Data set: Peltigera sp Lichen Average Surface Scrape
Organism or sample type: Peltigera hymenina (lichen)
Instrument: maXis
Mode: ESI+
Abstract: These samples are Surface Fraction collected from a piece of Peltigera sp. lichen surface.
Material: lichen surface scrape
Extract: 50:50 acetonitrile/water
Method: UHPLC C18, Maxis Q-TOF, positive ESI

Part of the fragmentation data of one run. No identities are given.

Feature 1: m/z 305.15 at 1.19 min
	{67.83, 43}
	{148.40, 44}
	{179.57, 41}
	{181.07, 43}
	{184.04, 41}
	{188.07, 52}
	{196.53, 41}
	{199.03, 44}
	{202.06, 41}
	{204.15, 44}
	{215.82, 41}
	{229.03, 46}
	{240.56, 51}
	{241.15, 41}
	{255.00, 45}
	{263.03, 43}
	{289.04, 48}
	{305.16, 1000}

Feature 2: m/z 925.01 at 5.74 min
	{677.97, 83}
	{746.56, 40}
	{767.37, 44}
	{789.99, 110}
	{922.01, 1000}
	{922.72, 49}
	{923.02, 239}

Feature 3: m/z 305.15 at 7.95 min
	{65.04, 76}
	{97.08, 73}
	{123.37, 87}
	{163.03, 65}
	{167.57, 65}
	{169.02, 71}
	{190.93, 71}
	{198.30, 76}
	{220.79, 67}
	{227.88, 86}
	{233.00, 65}
	{237.92, 67}
	{261.98, 64}
	{262.85, 80}
	{284.92, 68}
	{303.20, 153}
	{305.16, 1000}
	{305.21, 74}

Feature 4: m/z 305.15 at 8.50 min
	{130.06, 86}
	{138.96, 68}
	{141.09, 79}
	{180.71, 63}
	{186.44, 65}
	{207.06, 81}
	{228.41, 66}
	{231.98, 72}
	{237.53, 66}
	{239.41, 82}
	{240.89, 63}
	{263.13, 68}
	{263.90, 112}
	{265.90, 65}
	{268.91, 66}
	{282.88, 76}
	{286.93, 76}
	{305.16, 1000}

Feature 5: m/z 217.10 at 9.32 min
	{45.69, 131}
	{51.21, 81}
	{52.87, 116}
	{60.39, 105}
	{99.23, 98}
	{123.69, 101}
	{135.95, 112}
	{160.28, 114}
	{176.93, 88}
	{181.16, 81}
	{186.04, 114}
	{190.58, 129}
	{210.74, 77}
	{217.03, 90}
	{217.10, 1000}
	{217.36, 55}

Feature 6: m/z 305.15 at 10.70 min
	{145.86, 47}
	{166.71, 56}
	{170.10, 59}
	{201.17, 47}
	{218.42, 55}
	{226.92, 62}
	{237.88, 45}
	{245.90, 55}
	{252.43, 46}
	{262.06, 54}
	{262.86, 48}
	{263.90, 105}
	{265.91, 60}
	{267.92, 51}
	{280.87, 92}
	{287.16, 46}
	{299.01, 47}
	{305.16, 1000}

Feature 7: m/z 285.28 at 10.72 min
	{46.38, 597}
	{95.89, 625}
	{106.09, 736}
	{123.08, 528}
	{131.96, 514}
	{144.17, 639}
	{150.13, 486}
	{192.90, 542}
	{200.86, 486}
	{201.19, 722}
	{204.93, 708}
	{205.42, 889}
	{224.48, 556}
	{249.13, 556}
	{263.02, 514}
	{277.86, 556}
	{285.12, 611}
	{285.20, 1000}

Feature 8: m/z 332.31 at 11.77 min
	{63.44, 94}
	{66.06, 123}
	{131.66, 94}
	{133.03, 104}
	{146.11, 96}
	{226.26, 111}
	{236.16, 109}
	{238.78, 106}
	{239.07, 111}
	{241.93, 125}
	{248.24, 109}
	{264.93, 100}
	{269.95, 100}
	{285.85, 121}
	{293.12, 115}
	{316.14, 102}
	{332.32, 1000}
	{332.54, 94}

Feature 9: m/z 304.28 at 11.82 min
	{96.21, 44}
	{108.53, 45}
	{114.93, 54}
	{117.06, 46}
	{122.08, 48}
	{126.89, 56}
	{139.16, 46}
	{144.09, 46}
	{146.72, 47}
	{149.02, 49}
	{186.41, 51}
	{215.61, 45}
	{244.73, 49}
	{256.26, 103}
	{265.92, 48}
	{284.00, 52}
	{295.31, 48}
	{304.28, 1000}

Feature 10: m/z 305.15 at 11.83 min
	{104.95, 50}
	{112.37, 48}
	{143.55, 62}
	{160.96, 48}
	{185.55, 61}
	{219.41, 46}
	{245.01, 53}
	{256.26, 187}
	{257.27, 45}
	{262.29, 49}
	{273.64, 53}
	{282.67, 50}
	{285.17, 50}
	{285.98, 46}
	{288.00, 51}
	{303.14, 45}
	{305.16, 1000}
	{305.29, 173}

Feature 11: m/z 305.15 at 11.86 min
	{52.72, 59}
	{70.40, 46}
	{123.61, 46}
	{161.87, 48}
	{166.57, 52}
	{167.89, 47}
	{207.89, 46}
	{208.88, 48}
	{209.05, 45}
	{219.24, 50}
	{220.96, 44}
	{245.90, 47}
	{256.26, 79}
	{261.87, 63}
	{263.86, 48}
	{298.34, 44}
	{305.16, 1000}
	{305.29, 122}

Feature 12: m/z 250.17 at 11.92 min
	{63.16, 60}
	{68.09, 68}
	{92.71, 74}
	{107.09, 81}
	{114.00, 60}
	{131.95, 67}
	{159.11, 73}
	{167.92, 71}
	{176.53, 60}
	{176.97, 88}
	{190.93, 71}
	{192.94, 67}
	{193.11, 76}
	{208.93, 63}
	{213.04, 68}
	{226.95, 144}
	{250.09, 96}
	{250.18, 1000}

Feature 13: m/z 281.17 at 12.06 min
	{103.59, 72}
	{122.06, 72}
	{122.11, 72}
	{127.15, 75}
	{171.07, 157}
	{188.13, 89}
	{197.91, 73}
	{201.04, 127}
	{237.02, 76}
	{249.86, 78}
	{254.17, 79}
	{262.23, 76}
	{265.17, 73}
	{279.09, 246}
	{281.11, 100}
	{281.13, 81}
	{281.17, 1000}
	{281.23, 76}

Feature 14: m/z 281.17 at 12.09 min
	{54.16, 59}
	{67.34, 64}
	{97.61, 55}
	{101.83, 54}
	{102.51, 57}
	{123.26, 68}
	{171.06, 99}
	{197.43, 68}
	{201.05, 151}
	{202.05, 54}
	{219.06, 68}
	{231.94, 71}
	{247.59, 57}
	{261.03, 58}
	{279.09, 215}
	{279.15, 55}
	{279.18, 96}
	{281.17, 1000}

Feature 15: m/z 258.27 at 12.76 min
	{57.96, 291}
	{84.35, 232}
	{86.67, 182}
	{92.08, 195}
	{108.58, 209}
	{109.53, 182}
	{117.12, 227}
	{158.18, 195}
	{158.70, 227}
	{183.08, 191}
	{189.87, 209}
	{210.50, 191}
	{214.92, 291}
	{235.87, 218}
	{241.85, 200}
	{256.19, 241}
	{256.30, 609}
	{258.28, 1000}

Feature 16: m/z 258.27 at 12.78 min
	{95.63, 209}
	{115.30, 215}
	{129.22, 309}
	{153.29, 225}
	{173.02, 278}
	{175.01, 215}
	{186.14, 236}
	{194.29, 220}
	{194.77, 230}
	{210.64, 257}
	{211.27, 330}
	{214.92, 215}
	{215.93, 257}
	{220.16, 220}
	{239.15, 278}
	{248.19, 278}
	{256.30, 1000}
	{258.28, 702}

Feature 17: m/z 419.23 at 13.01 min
	{131.09, 86}
	{219.03, 84}
	{221.15, 91}
	{227.24, 86}
	{233.23, 84}
	{235.59, 91}
	{283.83, 91}
	{310.00, 86}
	{333.83, 89}
	{349.86, 84}
	{360.06, 115}
	{360.80, 84}
	{384.37, 88}
	{395.87, 91}
	{402.87, 86}
	{417.39, 93}
	{419.24, 1000}
	{419.29, 156}

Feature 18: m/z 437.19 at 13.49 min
	{155.06, 32}
	{203.68, 32}
	{263.30, 28}
	{272.29, 30}
	{286.50, 32}
	{303.13, 34}
	{315.26, 32}
	{329.91, 34}
	{340.26, 35}
	{348.34, 29}
	{356.05, 34}
	{362.28, 34}
	{400.18, 37}
	{418.99, 32}
	{421.36, 45}
	{437.01, 32}
	{437.19, 1000}
	{437.35, 32}

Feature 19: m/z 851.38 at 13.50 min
	{437.19, 1000}
	{438.19, 265}
	{439.20, 120}
	{807.99, 47}

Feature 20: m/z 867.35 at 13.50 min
	{118.18, 60}
	{135.52, 56}
	{274.96, 60}
	{325.01, 52}
	{351.15, 52}
	{353.15, 55}
	{399.62, 48}
	{423.84, 49}
	{437.19, 95}
	{452.10, 63}
	{452.97, 50}
	{453.17, 1000}
	{453.31, 50}
	{454.17, 414}
	{454.28, 54}
	{455.17, 254}
	{456.17, 81}
	{580.82, 52}

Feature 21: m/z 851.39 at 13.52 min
	{437.19, 1000}
	{438.20, 328}
	{439.20, 104}

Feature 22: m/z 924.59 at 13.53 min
	{437.19, 639}
	{438.20, 298}
	{439.20, 81}
	{789.99, 73}
	{918.75, 44}
	{922.01, 1000}
	{923.01, 312}

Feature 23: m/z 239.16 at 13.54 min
	{83.00, 66}
	{131.28, 66}
	{131.30, 82}
	{137.70, 66}
	{145.06, 61}
	{147.08, 97}
	{154.84, 61}
	{166.35, 64}
	{169.10, 84}
	{174.90, 67}
	{180.53, 76}
	{194.74, 69}
	{213.93, 81}
	{219.90, 134}
	{235.40, 61}
	{239.16, 1000}
	{239.25, 42}

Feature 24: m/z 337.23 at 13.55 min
	{91.02, 65}
	{109.02, 44}
	{113.96, 41}
	{134.67, 39}
	{179.03, 41}
	{181.02, 44}
	{236.09, 49}
	{238.86, 47}
	{239.16, 225}
	{245.08, 39}
	{245.59, 48}
	{248.89, 42}
	{258.67, 40}
	{274.85, 42}
	{282.28, 38}
	{289.37, 55}
	{313.77, 39}
	{337.23, 1000}

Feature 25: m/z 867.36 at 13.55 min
	{437.19, 82}
	{453.17, 1000}
	{454.17, 332}
	{455.17, 132}
	{456.17, 54}

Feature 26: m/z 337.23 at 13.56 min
	{79.17, 29}
	{129.05, 29}
	{152.72, 30}
	{166.25, 29}
	{191.46, 29}
	{204.22, 29}
	{226.30, 30}
	{231.50, 33}
	{236.09, 37}
	{239.16, 123}
	{240.17, 41}
	{241.71, 31}
	{245.71, 30}
	{300.21, 30}
	{301.30, 29}
	{307.05, 34}
	{335.31, 30}
	{337.23, 1000}

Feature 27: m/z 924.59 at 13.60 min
	{437.19, 416}
	{438.19, 246}
	{439.19, 41}
	{565.97, 40}
	{921.13, 42}
	{922.01, 1000}
	{923.02, 267}

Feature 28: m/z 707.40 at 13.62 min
	{437.19, 1000}
	{438.20, 324}
	{439.20, 103}
	{605.69, 43}

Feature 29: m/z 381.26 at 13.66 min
	{59.69, 27}
	{65.01, 24}
	{105.64, 26}
	{115.77, 21}
	{129.06, 25}
	{137.19, 22}
	{171.06, 120}
	{173.08, 26}
	{183.45, 21}
	{187.44, 23}
	{211.46, 27}
	{248.69, 20}
	{321.90, 23}
	{335.87, 19}
	{358.42, 19}
	{363.08, 24}
	{371.82, 23}
	{381.26, 1000}

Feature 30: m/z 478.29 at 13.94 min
	{135.11, 63}
	{189.08, 66}
	{216.07, 79}
	{249.17, 61}
	{287.23, 61}
	{306.28, 61}
	{319.29, 65}
	{321.32, 101}
	{336.37, 68}
	{337.27, 1000}
	{338.28, 190}
	{340.29, 66}
	{421.34, 76}
	{450.79, 68}
	{460.28, 76}
	{461.43, 132}
	{462.42, 90}
	{478.28, 129}

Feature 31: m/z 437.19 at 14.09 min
	{111.69, 97}
	{140.07, 81}
	{155.01, 86}
	{235.42, 86}
	{241.68, 86}
	{263.06, 84}
	{287.84, 84}
	{325.12, 88}
	{340.34, 90}
	{381.48, 93}
	{384.32, 86}
	{410.16, 91}
	{421.36, 226}
	{422.36, 114}
	{435.34, 91}
	{437.13, 105}
	{437.20, 1000}
	{437.39, 95}

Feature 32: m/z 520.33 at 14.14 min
	{56.06, 82}
	{70.45, 66}
	{78.59, 66}
	{90.42, 70}
	{125.00, 79}
	{132.25, 67}
	{152.18, 95}
	{184.07, 1000}
	{185.07, 62}
	{193.05, 64}
	{301.15, 70}
	{333.63, 62}
	{384.82, 74}
	{402.48, 72}
	{459.17, 69}
	{503.36, 62}
	{503.46, 66}
	{520.34, 455}

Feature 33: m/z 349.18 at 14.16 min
	{67.48, 37}
	{149.81, 41}
	{164.86, 49}
	{177.21, 89}
	{205.86, 49}
	{225.63, 45}
	{231.67, 50}
	{238.49, 38}
	{244.13, 42}
	{265.98, 42}
	{267.85, 40}
	{332.24, 39}
	{335.16, 45}
	{346.10, 44}
	{347.19, 41}
	{349.13, 61}
	{349.18, 1000}
	{349.33, 38}

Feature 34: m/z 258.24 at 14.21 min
	{95.09, 261}
	{131.60, 272}
	{138.98, 261}
	{151.77, 239}
	{165.29, 289}
	{206.89, 294}
	{208.31, 283}
	{219.67, 261}
	{225.91, 261}
	{239.46, 278}
	{240.14, 267}
	{240.23, 844}
	{241.21, 395}
	{241.23, 672}
	{250.04, 244}
	{254.88, 300}
	{258.20, 250}
	{258.24, 1000}

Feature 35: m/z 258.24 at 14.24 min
	{50.33, 407}
	{92.70, 221}
	{95.08, 227}
	{97.02, 262}
	{115.65, 233}
	{138.13, 250}
	{147.13, 233}
	{151.58, 273}
	{156.90, 273}
	{162.48, 320}
	{183.17, 709}
	{191.73, 285}
	{214.92, 302}
	{217.55, 267}
	{240.23, 924}
	{241.23, 587}
	{256.20, 279}
	{258.24, 1000}

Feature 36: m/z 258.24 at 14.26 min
	{62.87, 534}
	{85.32, 420}
	{121.64, 625}
	{137.14, 477}
	{145.10, 432}
	{145.12, 511}
	{156.89, 455}
	{165.91, 477}
	{174.12, 523}
	{176.45, 443}
	{187.04, 591}
	{202.87, 545}
	{218.09, 602}
	{232.00, 420}
	{240.23, 1000}
	{256.29, 625}
	{258.19, 955}
	{258.24, 773}

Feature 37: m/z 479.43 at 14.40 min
	{70.56, 79}
	{107.09, 83}
	{133.10, 79}
	{137.14, 102}
	{148.06, 81}
	{196.06, 79}
	{225.14, 87}
	{284.63, 89}
	{321.33, 150}
	{377.29, 81}
	{406.38, 89}
	{421.35, 218}
	{441.30, 81}
	{461.42, 464}
	{462.42, 163}
	{472.80, 96}
	{476.80, 104}
	{479.44, 1000}

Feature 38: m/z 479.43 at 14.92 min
	{109.10, 81}
	{196.10, 86}
	{211.10, 81}
	{321.33, 177}
	{339.29, 174}
	{357.83, 82}
	{365.16, 96}
	{398.13, 95}
	{406.78, 93}
	{419.28, 98}
	{420.86, 93}
	{421.36, 109}
	{461.43, 291}
	{462.29, 105}
	{462.43, 182}
	{464.44, 88}
	{477.42, 125}
	{479.44, 1000}

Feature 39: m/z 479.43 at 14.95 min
	{127.09, 86}
	{165.08, 70}
	{227.16, 72}
	{238.08, 63}
	{258.95, 68}
	{306.31, 68}
	{308.94, 66}
	{321.32, 137}
	{339.29, 83}
	{340.29, 100}
	{412.51, 74}
	{415.26, 81}
	{421.36, 78}
	{453.20, 73}
	{461.43, 193}
	{462.43, 134}
	{479.35, 64}
	{479.44, 1000}

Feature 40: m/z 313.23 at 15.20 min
	{53.60, 64}
	{85.57, 64}
	{106.09, 76}
	{151.04, 117}
	{171.00, 65}
	{179.97, 83}
	{183.06, 144}
	{209.13, 75}
	{215.18, 66}
	{224.98, 71}
	{233.93, 64}
	{240.99, 66}
	{246.19, 65}
	{271.17, 143}
	{281.68, 81}
	{287.67, 65}
	{313.17, 83}
	{313.23, 1000}

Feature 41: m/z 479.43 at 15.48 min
	{70.83, 74}
	{125.10, 86}
	{126.12, 79}
	{225.14, 94}
	{321.32, 234}
	{322.32, 98}
	{413.27, 95}
	{421.36, 130}
	{422.40, 100}
	{431.91, 82}
	{457.49, 89}
	{461.43, 365}
	{461.57, 86}
	{462.43, 282}
	{463.43, 90}
	{468.75, 81}
	{477.42, 82}
	{479.44, 1000}

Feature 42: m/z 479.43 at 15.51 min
	{49.66, 84}
	{53.99, 82}
	{125.10, 103}
	{177.13, 90}
	{277.15, 103}
	{289.66, 98}
	{300.58, 90}
	{311.51, 109}
	{313.27, 92}
	{321.32, 374}
	{325.34, 84}
	{421.36, 157}
	{424.44, 98}
	{461.36, 100}
	{461.43, 602}
	{462.43, 303}
	{477.42, 88}
	{479.44, 1000}

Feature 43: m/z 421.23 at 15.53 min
	{70.30, 68}
	{93.07, 66}
	{95.08, 54}
	{117.55, 47}
	{146.98, 64}
	{155.01, 45}
	{184.09, 47}
	{193.65, 54}
	{246.10, 57}
	{259.04, 52}
	{321.15, 139}
	{337.92, 59}
	{342.81, 49}
	{346.25, 56}
	{363.56, 53}
	{397.47, 49}
	{421.23, 1000}
	{421.48, 49}

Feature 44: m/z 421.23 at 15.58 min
	{133.05, 46}
	{142.38, 54}
	{146.98, 43}
	{148.92, 42}
	{195.14, 47}
	{197.19, 43}
	{252.63, 47}
	{270.78, 48}
	{304.24, 48}
	{321.14, 122}
	{400.23, 44}
	{419.23, 59}
	{419.27, 68}
	{419.38, 55}
	{419.47, 44}
	{421.23, 1000}
	{421.32, 55}
	{421.37, 48}

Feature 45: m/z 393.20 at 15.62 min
	{92.77, 84}
	{95.09, 106}
	{112.68, 95}
	{173.08, 82}
	{184.89, 88}
	{199.13, 88}
	{199.94, 82}
	{218.90, 90}
	{247.34, 93}
	{281.28, 88}
	{318.14, 112}
	{320.08, 117}
	{325.27, 124}
	{371.14, 86}
	{382.23, 91}
	{391.30, 97}
	{393.21, 1000}
	{393.26, 141}

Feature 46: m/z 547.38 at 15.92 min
	{136.07, 79}
	{137.09, 67}
	{171.61, 74}
	{171.87, 69}
	{177.60, 94}
	{192.30, 70}
	{226.95, 70}
	{269.21, 67}
	{271.25, 82}
	{330.02, 62}
	{335.17, 86}
	{426.40, 64}
	{431.30, 72}
	{485.23, 70}
	{501.30, 84}
	{545.17, 77}
	{547.38, 1000}
	{547.49, 181}

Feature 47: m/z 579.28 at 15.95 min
	{54.34, 49}
	{109.34, 51}
	{155.10, 49}
	{178.49, 51}
	{218.27, 49}
	{222.93, 58}
	{267.08, 51}
	{273.05, 57}
	{293.33, 49}
	{300.77, 49}
	{301.14, 1000}
	{301.55, 55}
	{302.15, 127}
	{319.22, 53}
	{373.92, 55}
	{491.21, 51}
	{508.39, 50}
	{555.26, 50}

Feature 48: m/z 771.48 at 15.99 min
	{184.08, 121}
	{213.03, 101}
	{226.94, 89}
	{227.95, 71}
	{289.60, 73}
	{301.14, 103}
	{350.74, 83}
	{431.93, 79}
	{450.88, 79}
	{493.33, 85}
	{498.90, 87}
	{570.71, 83}
	{638.70, 89}
	{668.20, 101}
	{751.00, 81}
	{767.13, 95}
	{769.32, 83}
	{771.48, 1000}

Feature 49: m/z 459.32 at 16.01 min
	{127.00, 64}
	{185.11, 66}
	{196.31, 100}
	{252.88, 67}
	{272.93, 54}
	{273.21, 56}
	{288.09, 68}
	{299.31, 50}
	{360.17, 50}
	{382.24, 60}
	{415.30, 70}
	{420.60, 77}
	{441.91, 76}
	{444.28, 67}
	{444.69, 56}
	{457.10, 56}
	{457.37, 67}
	{459.33, 1000}

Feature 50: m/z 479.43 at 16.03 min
	{99.06, 59}
	{119.05, 52}
	{125.10, 98}
	{155.19, 64}
	{187.02, 52}
	{221.14, 52}
	{225.12, 58}
	{293.64, 52}
	{355.36, 59}
	{358.87, 55}
	{405.53, 58}
	{421.35, 165}
	{422.35, 67}
	{461.43, 443}
	{462.42, 171}
	{471.40, 54}
	{479.33, 94}
	{479.44, 1000}

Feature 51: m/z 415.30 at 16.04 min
	{96.90, 69}
	{99.60, 96}
	{105.27, 68}
	{125.96, 77}
	{136.11, 72}
	{137.15, 74}
	{212.14, 64}
	{247.03, 72}
	{262.05, 68}
	{270.17, 61}
	{279.88, 69}
	{306.84, 72}
	{314.27, 63}
	{318.27, 68}
	{323.10, 61}
	{349.19, 76}
	{350.17, 63}
	{415.30, 1000}

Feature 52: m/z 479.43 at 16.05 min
	{162.35, 52}
	{225.14, 122}
	{226.96, 51}
	{301.14, 66}
	{307.25, 52}
	{321.32, 71}
	{327.02, 47}
	{335.01, 55}
	{358.77, 54}
	{421.35, 63}
	{422.40, 59}
	{461.43, 361}
	{462.43, 155}
	{463.42, 53}
	{477.28, 65}
	{477.36, 48}
	{477.42, 80}
	{479.44, 1000}

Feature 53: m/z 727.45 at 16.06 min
	{220.93, 48}
	{252.88, 58}
	{297.25, 41}
	{304.14, 47}
	{313.21, 41}
	{330.96, 43}
	{339.29, 39}
	{411.30, 40}
	{527.86, 50}
	{561.21, 45}
	{622.20, 48}
	{661.30, 41}
	{679.26, 41}
	{699.99, 68}
	{701.08, 43}
	{723.49, 44}
	{724.54, 43}
	{727.46, 1000}

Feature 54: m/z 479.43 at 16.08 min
	{97.06, 82}
	{125.10, 85}
	{133.07, 80}
	{157.47, 85}
	{225.14, 204}
	{279.25, 85}
	{291.37, 80}
	{295.19, 87}
	{317.22, 85}
	{320.32, 105}
	{344.34, 112}
	{421.36, 110}
	{422.35, 80}
	{461.43, 392}
	{462.43, 397}
	{463.43, 131}
	{477.42, 80}
	{479.44, 1000}

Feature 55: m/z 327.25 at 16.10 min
	{66.69, 58}
	{87.53, 66}
	{158.98, 59}
	{163.09, 63}
	{171.12, 78}
	{172.18, 64}
	{244.04, 56}
	{246.23, 63}
	{253.63, 69}
	{279.18, 55}
	{325.23, 61}
	{325.26, 63}
	{327.20, 108}
	{327.25, 1000}

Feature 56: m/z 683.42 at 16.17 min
	{91.90, 39}
	{150.03, 38}
	{156.07, 37}
	{171.09, 39}
	{226.96, 44}
	{259.13, 39}
	{265.10, 43}
	{286.52, 37}
	{287.13, 38}
	{377.35, 45}
	{480.86, 37}
	{499.38, 37}
	{548.82, 38}
	{557.28, 38}
	{597.33, 50}
	{664.81, 40}
	{683.21, 58}
	{683.43, 1000}

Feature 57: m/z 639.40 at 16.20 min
	{155.06, 25}
	{201.08, 24}
	{213.10, 20}
	{214.11, 22}
	{226.95, 21}
	{243.11, 21}
	{375.20, 31}
	{391.18, 21}
	{428.25, 22}
	{453.18, 20}
	{491.37, 22}
	{553.30, 26}
	{559.22, 20}
	{617.09, 22}
	{637.27, 23}
	{637.33, 24}
	{639.41, 1000}
	{639.61, 23}

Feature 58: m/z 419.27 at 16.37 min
	{117.25, 93}
	{158.98, 83}
	{173.04, 100}
	{184.89, 85}
	{193.11, 95}
	{198.15, 110}
	{231.22, 97}
	{236.88, 93}
	{261.25, 91}
	{280.15, 85}
	{299.11, 97}
	{306.25, 93}
	{349.18, 119}
	{359.90, 116}
	{378.15, 102}
	{419.05, 87}
	{419.14, 131}
	{419.28, 1000}

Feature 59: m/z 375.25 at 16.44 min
	{131.08, 50}
	{177.58, 55}
	{225.16, 43}
	{244.23, 66}
	{262.89, 54}
	{289.14, 49}
	{306.17, 45}
	{311.13, 43}
	{317.18, 45}
	{331.67, 46}
	{336.68, 57}
	{373.16, 54}
	{374.89, 44}
	{375.25, 1000}
	{375.32, 34}
	{375.38, 55}

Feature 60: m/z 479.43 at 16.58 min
	{125.11, 78}
	{135.01, 48}
	{200.13, 44}
	{217.11, 45}
	{218.12, 45}
	{221.16, 44}
	{225.14, 45}
	{227.16, 62}
	{321.32, 74}
	{322.32, 46}
	{332.03, 44}
	{379.38, 48}
	{394.27, 47}
	{423.36, 61}
	{423.39, 99}
	{461.43, 362}
	{462.43, 175}
	{479.44, 1000}

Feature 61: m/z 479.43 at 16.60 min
	{75.07, 49}
	{193.34, 50}
	{197.15, 42}
	{207.13, 45}
	{225.14, 58}
	{258.13, 44}
	{321.33, 83}
	{421.36, 89}
	{423.37, 69}
	{461.43, 284}
	{462.43, 178}
	{463.43, 110}
	{469.92, 46}
	{476.29, 104}
	{476.81, 49}
	{477.40, 58}
	{477.43, 77}
	{479.44, 1000}

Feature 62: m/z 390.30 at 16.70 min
	{113.68, 430}
	{149.02, 1000}
	{173.82, 442}
	{180.07, 442}
	{184.89, 651}
	{218.86, 674}
	{280.12, 477}
	{293.19, 477}
	{329.24, 291}
	{330.24, 453}
	{336.89, 546}
	{346.96, 407}
	{349.00, 430}
	{350.18, 500}
	{352.19, 407}
	{387.24, 407}
	{390.29, 732}

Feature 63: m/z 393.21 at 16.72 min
	{117.97, 81}
	{161.13, 75}
	{179.95, 81}
	{181.89, 76}
	{196.06, 83}
	{228.07, 88}
	{232.26, 69}
	{243.44, 83}
	{249.62, 71}
	{255.06, 81}
	{289.89, 78}
	{295.19, 69}
	{331.21, 80}
	{333.14, 85}
	{348.04, 80}
	{390.30, 126}
	{391.28, 114}
	{393.21, 1000}

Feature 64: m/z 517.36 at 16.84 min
	{133.10, 75}
	{226.95, 87}
	{229.21, 82}
	{264.27, 70}
	{311.24, 68}
	{334.70, 63}
	{370.18, 68}
	{372.58, 65}
	{379.28, 66}
	{412.22, 65}
	{421.86, 65}
	{427.30, 77}
	{435.19, 66}
	{439.08, 85}
	{445.42, 65}
	{500.42, 88}
	{515.39, 70}
	{517.37, 1000}

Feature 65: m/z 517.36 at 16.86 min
	{127.65, 59}
	{150.84, 59}
	{156.09, 54}
	{218.37, 64}
	{222.71, 56}
	{238.90, 62}
	{244.91, 65}
	{282.05, 53}
	{294.14, 53}
	{338.13, 54}
	{416.51, 56}
	{443.28, 59}
	{458.96, 54}
	{463.34, 103}
	{484.28, 110}
	{492.64, 54}
	{511.50, 55}
	{517.37, 1000}

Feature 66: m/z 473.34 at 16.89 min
	{124.12, 69}
	{124.97, 79}
	{147.97, 64}
	{250.19, 51}
	{252.75, 56}
	{284.52, 54}
	{288.28, 51}
	{331.14, 48}
	{340.21, 48}
	{381.29, 55}
	{389.03, 56}
	{409.08, 54}
	{470.23, 56}
	{471.12, 51}
	{471.28, 70}
	{471.33, 66}
	{473.27, 52}
	{473.34, 1000}

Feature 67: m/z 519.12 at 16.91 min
	{173.02, 277}
	{174.02, 96}
	{187.04, 1000}
	{188.04, 115}
	{205.05, 42}
	{337.06, 173}
	{338.07, 44}
	{355.08, 105}
	{517.38, 151}

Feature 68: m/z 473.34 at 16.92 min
	{132.13, 59}
	{174.82, 53}
	{214.51, 67}
	{214.98, 53}
	{226.87, 57}
	{228.99, 61}
	{240.97, 69}
	{278.07, 61}
	{296.56, 61}
	{300.01, 57}
	{335.03, 60}
	{390.03, 58}
	{415.03, 63}
	{448.05, 89}
	{456.15, 57}
	{470.34, 60}
	{471.29, 104}
	{473.34, 1000}

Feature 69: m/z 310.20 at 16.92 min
	{55.21, 213}
	{90.11, 193}
	{127.02, 180}
	{137.06, 188}
	{149.70, 243}
	{190.70, 180}
	{209.00, 201}
	{221.15, 222}
	{234.00, 213}
	{260.88, 251}
	{272.37, 213}
	{277.22, 226}
	{282.25, 180}
	{293.25, 193}
	{295.27, 209}
	{308.15, 222}
	{308.27, 188}
	{310.21, 1000}

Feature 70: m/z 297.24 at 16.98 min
	{111.11, 93}
	{120.56, 126}
	{129.13, 115}
	{148.44, 128}
	{151.04, 199}
	{154.05, 95}
	{158.97, 93}
	{192.98, 95}
	{197.51, 132}
	{198.99, 102}
	{223.14, 93}
	{228.72, 110}
	{244.99, 104}
	{254.12, 106}
	{261.76, 108}
	{283.17, 97}
	{297.18, 132}
	{297.24, 1000}

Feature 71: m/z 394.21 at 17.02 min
	{121.10, 779}
	{133.96, 581}
	{147.82, 442}
	{149.02, 512}
	{155.09, 535}
	{156.08, 547}
	{157.28, 500}
	{158.10, 558}
	{169.21, 453}
	{172.11, 675}
	{197.06, 570}
	{236.99, 512}
	{241.47, 442}
	{279.27, 465}
	{316.95, 489}
	{329.25, 709}
	{379.34, 570}
	{394.21, 1000}

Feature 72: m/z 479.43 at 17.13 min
	{226.95, 109}
	{322.33, 247}
	{325.07, 98}
	{371.17, 95}
	{411.12, 96}
	{422.36, 116}
	{423.38, 258}
	{424.39, 114}
	{441.29, 105}
	{461.43, 446}
	{462.43, 147}
	{463.44, 116}
	{477.32, 193}
	{477.44, 161}
	{477.77, 98}
	{479.22, 167}
	{479.35, 121}
	{479.44, 1000}

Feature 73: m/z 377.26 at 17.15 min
	{89.25, 63}
	{133.09, 77}
	{158.96, 76}
	{166.35, 83}
	{184.89, 66}
	{191.84, 71}
	{240.64, 69}
	{242.87, 69}
	{251.04, 65}
	{278.18, 77}
	{290.05, 73}
	{297.83, 68}
	{319.15, 68}
	{355.65, 89}
	{363.26, 74}
	{368.21, 79}
	{377.27, 1000}
	{377.32, 141}

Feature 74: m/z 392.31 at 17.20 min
	{48.59, 208}
	{78.92, 223}
	{153.54, 216}
	{157.58, 177}
	{177.16, 187}
	{178.11, 170}
	{206.95, 170}
	{222.18, 184}
	{235.18, 187}
	{236.16, 219}
	{238.60, 184}
	{250.17, 297}
	{255.13, 170}
	{276.19, 219}
	{316.69, 208}
	{334.04, 173}
	{376.75, 191}
	{392.32, 1000}
